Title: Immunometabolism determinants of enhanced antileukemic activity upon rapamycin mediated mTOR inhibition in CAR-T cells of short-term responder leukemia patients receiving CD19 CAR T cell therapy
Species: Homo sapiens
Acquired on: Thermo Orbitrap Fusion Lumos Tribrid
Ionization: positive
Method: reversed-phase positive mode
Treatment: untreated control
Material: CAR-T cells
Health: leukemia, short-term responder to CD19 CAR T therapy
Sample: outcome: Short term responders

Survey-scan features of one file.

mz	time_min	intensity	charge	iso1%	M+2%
114.9714	0.06	1.8e6	-	-	-
139.9879	0.06	1.5e6	-	-	-
140.9513	0.06	1.1e6	-	-	-
172.9774	0.06	1.0e6	-	-	-
142.9590	0.06	1.0e6	1	15	-
241.8839	0.06	9.5e5	-	-	-
201.0083	0.06	6.3e5	-	-	-
282.9103	0.06	6.0e5	-	-	-
155.9745	0.06	5.7e5	-	-	-
157.9739	0.06	4.2e5	-	-	-
129.9586	0.06	4.2e5	-	-	-
208.9437	0.06	4.1e5	-	-	-
155.0028	0.06	3.8e5	-	-	-
259.8943	0.06	3.6e5	-	-	-
236.9388	0.07	2.0e6	-	-	-
200.9723	0.07	1.7e6	-	-	-
156.9660	0.07	1.3e6	-	-	-
154.9669	0.07	1.2e6	-	-	-
131.9742	0.07	1.1e6	-	-	-
287.8890	0.07	1.1e6	-	-	-
176.9720	0.07	1.0e6	-	-	-
163.9403	0.07	1.0e6	-	-	-
158.0029	0.07	1.0e6	-	-	-
135.9453	0.07	9.7e5	-	-	-
304.8917	0.07	9.2e5	-	-	-
165.9828	0.07	8.4e5	-	-	-
126.9720	0.07	8.3e5	-	-	-
118.9426	0.07	7.9e5	-	-	-
118.0861	0.07	7.8e5	-	-	-
148.9770	0.07	7.6e5	-	-	-
276.8967	0.07	7.1e5	-	-	-
131.9298	0.07	6.8e5	-	-	-
213.9227	0.07	5.6e5	-	-	-
184.9610	0.07	5.5e5	-	-	-
180.9899	0.07	5.3e5	-	-	-
303.8839	0.07	5.2e5	-	-	-
193.9300	0.07	4.6e5	-	-	-
295.8970	0.07	4.2e5	-	-	-
142.9668	0.07	4.1e5	-	-	-
258.8864	0.07	4.1e5	-	-	-
111.0202	0.07	3.6e5	-	-	-
132.0036	0.07	3.5e5	-	-	-
178.9908	0.07	3.1e5	-	-	-
137.9642	0.07	3.0e5	-	-	-
254.9493	0.07	3.0e5	-	-	-
195.9935	0.08	5.4e5	-	-	-
171.9930	0.08	5.1e5	-	-	-
146.9614	0.08	4.3e5	-	-	-
154.9902	0.09	1.3e6	1	5	-
169.9773	0.09	8.5e5	-	-	-
116.9661	0.09	6.6e5	-	-	-
137.9870	0.09	6.4e5	-	-	-
140.9821	0.09	3.8e5	-	-	-
172.9564	0.09	6.4e5	-	-	-
125.9862	0.09	6.0e5	-	-	-
167.9771	0.13	1.1e6	-	-	-
190.9931	0.13	5.5e5	-	-	-
136.0216	0.13	3.5e5	-	-	-
139.0754	0.13	2.9e5	-	-	-
269.2486	0.13	5.5e5	-	-	-
137.1325	0.13	5.3e5	-	-	-
199.9879	0.13	5.1e5	-	-	-
116.9662	0.16	5.8e5	-	-	-
141.9786	0.16	3.8e5	-	-	-
139.1118	0.16	3.3e5	1	13	-
140.9821	0.18	3.9e5	-	-	-
123.0804	0.19	5.7e5	-	-	-
141.0910	0.19	4.1e5	1	12	-
139.0754	0.19	3.6e5	-	-	-
128.9507	0.21	1.9e6	-	-	-
125.9862	0.21	7.5e5	-	-	-
122.0964	0.21	4.0e5	-	-	-
130.0079	0.21	3.3e5	-	-	-
141.0910	0.23	4.5e5	-	-	-
116.9662	0.24	5.9e5	-	-	-
137.1325	0.24	4.7e5	-	-	-
130.9664	0.25	1.2e6	-	-	-
138.9860	0.25	4.6e5	-	-	-
128.9508	0.26	1.8e6	-	-	-
123.0804	0.26	5.6e5	-	-	-
122.0964	0.27	4.3e5	-	-	-
135.9453	0.27	3.6e5	-	-	-
153.0910	0.28	3.0e5	-	-	-
123.0804	0.30	5.8e5	-	-	-
122.0964	0.34	4.0e5	-	-	-
125.9862	0.36	8.1e5	-	-	-
144.9822	0.36	5.1e5	-	-	-
217.9596	0.40	3.1e5	-	-	-
139.9633	0.40	4.2e5	1	9	-
137.1325	0.41	4.9e5	-	-	-
125.9862	0.43	7.6e5	-	-	-
135.9454	0.43	4.4e5	-	-	-
140.9821	0.43	3.7e5	1	10	-
141.0910	0.50	4.0e5	-	-	-
123.0804	0.52	6.2e5	-	-	-
140.9820	0.52	3.4e5	-	-	-
125.9862	0.53	7.9e5	-	-	-
128.0192	0.53	3.0e5	-	-	-
171.1492	0.56	3.3e5	1	14	-
135.9454	0.62	4.7e5	-	-	-
128.0192	0.62	3.2e5	-	-	-
125.9862	0.63	8.0e5	-	-	-
122.0964	0.63	4.1e5	-	-	-
130.9664	0.65	1.1e6	-	-	-
140.9821	0.67	3.8e5	-	-	-
128.0192	0.68	3.9e5	-	-	-
128.9507	0.72	1.5e6	-	-	-
135.9454	0.74	9.0e5	-	-	-
125.9862	0.74	8.0e5	-	-	-
118.9426	0.74	4.9e5	-	-	-
128.0192	0.74	4.6e5	-	-	-
116.9662	0.75	9.4e5	-	-	-
137.1325	0.77	6.2e5	-	-	-
118.0862	0.78	1.4e6	-	-	-
118.9426	0.78	6.2e5	-	-	-
125.9862	0.79	8.1e5	-	-	-
107.9504	0.80	3.2e5	-	-	-
163.9403	0.82	1.1e6	-	-	-
327.0082	0.82	5.2e5	-	-	-
116.9662	0.83	1.3e6	-	-	-
213.9227	0.83	3.8e5	-	-	-
135.9454	0.84	1.5e6	-	-	-
118.9426	0.85	9.8e5	-	-	-
130.9664	0.85	8.2e5	-	-	-
329.0052	0.85	4.9e5	-	-	-
130.0167	0.85	4.1e5	-	-	-
141.0910	0.85	4.0e5	1	15	-
105.0032	0.85	3.4e5	-	-	-
112.0061	0.85	3.4e5	-	-	-
132.9981	0.86	6.7e5	-	-	-
100.0243	0.86	3.2e5	-	-	-
135.9454	0.87	1.7e6	-	-	-
129.0200	0.87	1.4e6	-	-	-
163.9403	0.88	1.5e6	-	-	-
116.9662	0.88	1.4e6	-	-	-
152.0473	0.88	5.0e5	-	-	-
102.9703	0.88	3.7e5	-	-	-
374.0987	0.89	1.1e6	-	-	-
107.9504	0.89	4.0e5	-	-	-
107.0008	0.89	3.3e5	-	-	-
375.0955	0.89	3.1e5	1	20	-
113.9637	0.90	1.9e6	-	-	-
389.1117	0.90	4.5e5	-	-	-
149.0449	0.90	3.3e5	-	-	-
111.0095	0.92	1.6e6	1	6	4
169.0859	0.92	7.9e5	-	-	-
146.0298	0.92	6.6e5	1	11	-
195.1227	0.92	5.9e5	-	-	-
131.1179	0.92	5.8e5	-	-	-
143.9968	0.92	4.4e5	-	-	-
106.0041	0.92	3.7e5	-	-	-
122.0964	0.92	3.7e5	-	-	-
263.9469	0.92	3.0e5	1	26	22
125.9863	0.93	1.5e6	-	-	-
118.9426	0.93	7.3e5	-	-	-
218.9838	0.93	5.0e5	1	27	25
241.9998	0.93	4.8e5	1	25	29
132.9982	0.94	2.1e6	1	11	14
156.0142	0.94	1.3e6	1	12	13
118.0863	0.94	1.0e6	-	-	-
245.2296	0.94	8.1e5	1	14	-
100.0244	0.94	8.1e5	1	13	19
152.0360	0.94	7.5e5	1	12	-
102.9703	0.94	6.1e5	-	-	-
107.0008	0.94	5.5e5	-	-	-
224.0634	0.94	3.9e5	-	-	-
144.9611	0.94	3.8e5	-	-	-
114.9876	0.94	3.5e5	-	-	-
123.0403	0.94	3.4e5	-	-	-
146.1652	0.95	1.0e6	1	8	-
357.0671	0.95	9.9e5	-	-	-
140.0680	0.95	4.5e5	-	-	-
373.0805	0.95	3.7e5	-	-	-
225.0607	0.95	3.4e5	-	-	-
147.1128	0.96	4.5e5	-	-	-
365.2757	0.96	3.3e5	-	-	-
318.9374	0.97	5.3e5	-	-	-
386.9247	0.97	4.5e5	-	-	-
454.9122	0.97	4.4e5	-	-	-
522.8995	0.97	4.1e5	-	-	-
216.9226	0.97	3.9e5	-	-	-
268.9607	0.97	3.1e5	-	-	-
470.2708	0.98	1.1e6	-	-	-
140.0682	0.98	9.8e5	-	-	-
253.9096	0.98	6.6e5	-	-	-
658.8735	0.98	6.4e5	-	-	-
420.8850	0.98	3.2e5	-	-	-
129.0521	0.98	3.1e5	-	-	-
251.1257	0.98	3.0e5	-	-	-
281.9046	0.98	2.9e5	-	-	-
220.9348	0.99	6.9e5	-	-	-
304.8948	0.99	4.9e5	-	-	-
1031.8014	1.00	1.8e6	1	25	-
288.9220	1.00	1.3e6	-	-	-
696.8457	1.00	8.1e5	-	-	-
597.8734	1.00	7.7e5	-	-	-
624.3805	1.00	5.6e5	2	101	-
555.8917	1.00	4.7e5	-	-	-
859.8303	1.00	3.9e5	-	-	-
623.8791	1.01	2.1e6	1	27	-
793.8471	1.01	2.0e6	1	36	-
657.8728	1.01	2.0e6	-	-	-
589.8853	1.01	1.1e6	-	-	-
903.8156	1.01	9.2e5	1	66	-
658.3737	1.01	7.5e5	-	-	-
937.8097	1.01	7.5e5	-	-	-
726.3613	1.01	7.5e5	2	93	-
1040.7926	1.01	6.6e5	-	-	-
964.3166	1.01	5.9e5	-	-	-
689.8634	1.01	3.8e5	-	-	-
895.8283	1.02	1.8e6	1	33	-
759.8539	1.02	1.7e6	1	32	-
827.8410	1.02	1.6e6	-	-	-
963.8148	1.02	1.4e6	-	-	-
1099.7867	1.02	1.1e6	-	-	-
767.8413	1.02	1.0e6	-	-	-
699.8541	1.02	1.0e6	1	51	-
835.8287	1.02	8.7e5	1	60	-
424.8965	1.02	8.6e5	-	-	-
764.8332	1.02	7.4e5	-	-	-
930.3236	1.02	7.0e5	2	84	-
356.9090	1.02	6.5e5	-	-	-
1134.2840	1.02	6.2e5	-	-	-
348.9900	1.02	5.4e5	-	-	-
877.8084	1.02	5.1e5	-	-	-
952.8180	1.03	2.1e6	-	-	-
691.8664	1.03	2.1e6	1	25	-
1020.8053	1.03	2.0e6	-	-	-
733.8481	1.03	1.1e6	2	48	-
832.8202	1.03	9.0e5	-	-	-
665.8602	1.03	8.9e5	-	-	-
971.8033	1.03	8.9e5	1	68	-
631.8666	1.03	8.3e5	-	-	-
1032.3039	1.03	8.0e5	-	-	-
998.3088	1.03	8.0e5	-	-	-
760.3547	1.03	7.7e5	2	73	-
628.8582	1.03	7.1e5	-	-	-
1066.2984	1.03	6.5e5	-	-	-
896.3296	1.03	6.1e5	2	96	-
560.8709	1.03	6.0e5	-	-	-
990.1436	1.03	5.6e5	-	-	-
935.8063	1.03	5.3e5	-	-	-
907.1601	1.04	1.0e6	-	-	-
869.8222	1.04	1.0e6	-	-	-
801.8349	1.04	9.9e5	-	-	-
1107.7770	1.04	9.1e5	-	-	-
1005.7963	1.04	8.5e5	-	-	-
181.0836	1.04	8.5e5	-	-	-
1405.3964	1.04	8.4e5	-	-	-
907.4940	1.04	7.7e5	-	-	-
1039.7900	1.04	7.6e5	-	-	-
632.8620	1.04	7.6e5	-	-	-
1405.7334	1.04	6.9e5	-	-	-
492.8837	1.04	6.9e5	-	-	-
292.9235	1.04	5.4e5	-	-	-
254.9465	1.04	5.0e5	-	-	-
1274.7476	1.05	1.8e6	-	-	-
226.9623	1.05	1.7e6	-	-	-
1043.4676	1.05	1.3e6	-	-	-
1360.0719	1.05	1.3e6	-	-	-
1059.7756	1.05	1.1e6	-	-	-
1167.7723	1.05	1.1e6	-	-	-
940.1373	1.05	8.0e5	-	-	-
1235.7623	1.05	6.2e5	-	-	-
768.8386	1.05	5.8e5	-	-	-
723.8567	1.05	5.8e5	-	-	-
968.7935	1.05	5.7e5	-	-	-
934.8127	1.06	2.1e6	-	-	-
884.1629	1.06	2.1e6	-	-	-
1088.4592	1.06	2.0e6	-	-	-
1119.2749	1.06	1.9e6	2	96	-
975.4806	1.06	1.7e6	-	-	-
998.1435	1.06	1.7e6	-	-	-
1297.7427	1.06	1.7e6	-	-	-
1066.1298	1.06	1.7e6	-	-	-
1144.0988	1.06	1.6e6	-	-	-
1450.7219	1.06	1.5e6	-	-	-
1297.4103	1.06	1.5e6	-	-	-
1383.2364	1.06	1.2e6	-	-	-
1342.7345	1.06	1.1e6	-	-	-
1255.2503	1.06	1.1e6	2	101	-
1438.7035	1.06	1.1e6	-	-	-
958.1436	1.06	1.1e6	-	-	-
1247.0955	1.06	1.0e6	-	-	-
1320.4065	1.06	9.8e5	-	-	-
1365.3965	1.06	9.6e5	-	-	-
1111.4549	1.06	9.5e5	-	-	-
1134.1178	1.06	9.3e5	-	-	-
1280.0740	1.06	9.3e5	-	-	-
1184.7650	1.06	9.0e5	-	-	-
1433.7176	1.06	8.4e5	-	-	-
1323.2362	1.06	8.0e5	2	101	-
1388.3946	1.06	7.2e5	-	-	-
884.4967	1.06	6.7e5	-	-	-
975.1469	1.07	2.1e6	-	-	-
1153.2689	1.07	2.0e6	-	-	-
1229.7535	1.07	2.0e6	-	-	-
985.4619	1.07	1.9e6	-	-	-
1156.4458	1.07	1.9e6	-	-	-
1088.7921	1.07	1.9e6	-	-	-
1320.0737	1.07	1.8e6	-	-	-
1184.4331	1.07	1.8e6	-	-	-
1416.7275	1.07	1.8e6	-	-	-
1071.4547	1.07	1.6e6	-	-	-
980.8054	1.07	1.6e6	-	-	-
1212.0856	1.07	1.5e6	-	-	-
1221.2565	1.07	1.5e6	-	-	-
1269.4222	1.07	1.5e6	-	-	-
1189.4221	1.07	1.5e6	-	-	-
1076.4448	1.07	1.5e6	-	-	-
1292.0854	1.07	1.3e6	-	-	-
1257.4095	1.07	1.3e6	-	-	-
1162.1017	1.07	1.2e6	-	-	-
1207.0952	1.07	1.2e6	-	-	-
1433.3855	1.07	1.2e6	-	-	-
1365.7299	1.07	1.2e6	-	-	-
1224.4325	1.07	1.1e6	-	-	-
1189.7568	1.07	1.1e6	-	-	-
575.3773	1.07	1.1e6	2	84	-
1478.7070	1.07	1.1e6	-	-	-
1121.7711	1.07	1.1e6	-	-	-
1484.7131	1.07	1.0e6	-	-	-
1275.0834	1.07	9.9e5	-	-	-
1252.4199	1.07	9.4e5	-	-	-
1053.7847	1.07	9.1e5	-	-	-
173.0785	1.07	8.2e5	-	-	-
1031.1201	1.07	7.9e5	-	-	-
1194.7492	1.08	2.0e6	-	-	-
609.3713	1.08	2.0e6	2	97	-
1085.2814	1.08	1.8e6	2	111	-
1289.2436	1.08	1.5e6	-	-	-
1048.7923	1.08	1.5e6	-	-	-
1092.7678	1.08	1.4e6	-	-	-
1144.4328	1.08	1.4e6	-	-	-
685.3455	1.08	1.1e6	-	-	-
100.7582	1.08	1.1e6	-	-	-
1424.7153	1.08	1.0e6	-	-	-
394.8739	1.08	9.9e5	-	-	-
1139.7677	1.09	2.2e6	-	-	-
462.8616	1.09	1.1e6	-	-	-
610.8091	1.10	1.9e6	-	-	-
520.8411	1.10	1.9e6	-	-	-
258.8994	1.10	1.7e6	-	-	-
678.7958	1.10	1.6e6	-	-	-
395.0807	1.10	1.5e6	-	-	-
802.8002	1.10	1.1e6	-	-	-
106.9505	1.10	1.1e6	-	-	-
734.8142	1.11	2.1e6	-	-	-
794.8151	1.11	2.0e6	-	-	-
248.8914	1.11	1.9e6	-	-	-
384.8661	1.11	1.8e6	-	-	-
374.8582	1.11	1.6e6	-	-	-
778.7948	1.11	1.2e6	-	-	-
543.1506	1.13	2.1e6	-	-	-
304.8263	1.14	2.0e6	-	-	-
484.7887	1.14	1.7e6	-	-	-
112.8957	1.14	1.7e6	-	-	-
482.9688	1.14	1.3e6	-	-	-
724.7016	1.14	1.3e6	-	-	-
200.8592	1.15	2.2e6	-	-	-
140.9035	1.15	2.0e6	-	-	-
238.8627	1.15	2.0e6	-	-	-
377.0050	1.15	1.9e6	-	-	-
298.8186	1.15	1.8e6	-	-	-
518.9457	1.15	1.6e6	-	-	-
191.0404	1.15	1.5e6	-	-	-
169.0583	1.15	1.4e6	-	-	-
520.9429	1.15	1.3e6	-	-	-
716.7998	1.15	1.3e6	-	-	-
480.7467	1.15	1.2e6	-	-	-
158.9220	1.15	1.2e6	-	-	-
540.9291	1.15	1.1e6	-	-	-
462.9845	1.15	1.1e6	-	-	-
422.7881	1.15	1.1e6	-	-	-
424.7848	1.15	8.3e5	-	-	-
364.8292	1.15	7.8e5	-	-	-
322.8626	1.16	9.2e5	-	-	-
271.9650	1.16	7.5e5	-	-	-
438.7795	1.16	6.3e5	-	-	-
580.9458	1.16	6.1e5	-	-	-
520.7647	1.16	5.0e5	-	-	-
522.9872	1.17	1.8e6	-	-	-
132.0654	1.17	1.5e6	-	-	-
381.0466	1.17	1.3e6	-	-	-
214.0062	1.17	9.5e5	-	-	-
501.0054	1.17	8.7e5	-	-	-
462.8064	1.17	8.4e5	-	-	-
289.9448	1.17	6.9e5	-	-	-
143.9880	1.17	5.6e5	-	-	-
498.7830	1.17	4.1e5	-	-	-
261.0112	1.17	3.7e5	-	-	-
249.9829	1.17	2.9e5	-	-	-
404.8477	1.18	1.9e6	-	-	-
311.9832	1.18	1.1e6	-	-	-
297.1593	1.18	1.0e6	-	-	-
265.1117	1.18	9.5e5	-	-	-
642.9461	1.18	8.7e5	-	-	-
333.9651	1.18	7.7e5	-	-	-
359.0646	1.18	4.9e5	-	-	-
620.9642	1.18	4.6e5	-	-	-
